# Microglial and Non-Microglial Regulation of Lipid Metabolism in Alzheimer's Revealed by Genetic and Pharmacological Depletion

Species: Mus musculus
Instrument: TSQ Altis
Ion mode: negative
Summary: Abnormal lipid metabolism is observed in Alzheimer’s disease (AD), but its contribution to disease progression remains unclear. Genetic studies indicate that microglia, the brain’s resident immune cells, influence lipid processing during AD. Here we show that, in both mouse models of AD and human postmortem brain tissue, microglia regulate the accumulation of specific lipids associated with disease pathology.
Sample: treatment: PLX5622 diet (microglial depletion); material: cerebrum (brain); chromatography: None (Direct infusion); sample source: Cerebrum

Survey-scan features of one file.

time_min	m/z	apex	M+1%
0.74	994.7	3.2e4	-
0.74	938.3	2.6e4	-
0.74	968.4	2.3e4	-
0.75	761.3	7.0e4	-
0.75	918.4	4.0e4	-
0.75	921.1	3.2e4	-
0.75	981.0	2.8e4	-
0.75	986.1	2.8e4	-
0.75	979.0	2.7e4	-
0.76	965.6	3.7e4	-
0.78	971.5	4.2e4	-
0.78	787.8	4.1e4	-
0.78	901.9	3.0e4	-
0.79	933.7	4.1e4	-
0.79	981.5	4.0e4	-
0.79	871.4	3.9e4	-
0.79	979.7	3.1e4	-
0.79	992.1	2.0e4	-
0.80	881.2	5.6e4	-
0.80	894.6	4.8e4	-
0.80	831.4	4.6e4	-
0.80	627.5	4.6e4	-
0.80	903.0	4.2e4	-
0.80	662.4	4.1e4	-
0.80	951.8	4.0e4	-
0.80	631.4	3.7e4	-
0.80	706.0	3.3e4	-
0.80	967.0	1.9e4	-
0.82	642.4	4.0e4	-
0.82	940.7	3.8e4	-
0.82	947.9	3.2e4	-
0.83	801.0	6.7e4	-
0.83	621.3	5.4e4	-
0.83	868.5	5.3e4	-
0.83	671.2	3.7e4	-
0.83	706.8	3.2e4	-
0.83	900.1	2.8e4	-
0.84	676.1	4.3e4	-
0.84	660.2	3.4e4	-
0.84	930.9	2.6e4	-
0.84	926.0	1.4e4	-
0.86	953.9	4.5e4	-
0.86	712.0	2.1e4	-
0.86	621.9	1.6e4	-
0.86	625.0	1.2e4	-
0.87	808.2	4.7e4	-
0.87	966.0	4.1e4	-
0.88	646.8	3.7e4	-
0.90	990.8	4.5e4	-
0.90	880.9	4.2e4	-
0.90	987.9	3.3e4	-
0.91	616.4	3.5e4	-
0.91	924.9	3.3e4	-
0.91	975.8	3.0e4	-
0.92	884.9	5.3e4	-
0.92	812.0	5.0e4	-
0.92	829.7	4.8e4	-
0.94	912.9	2.6e4	-
0.95	604.3	3.5e4	-
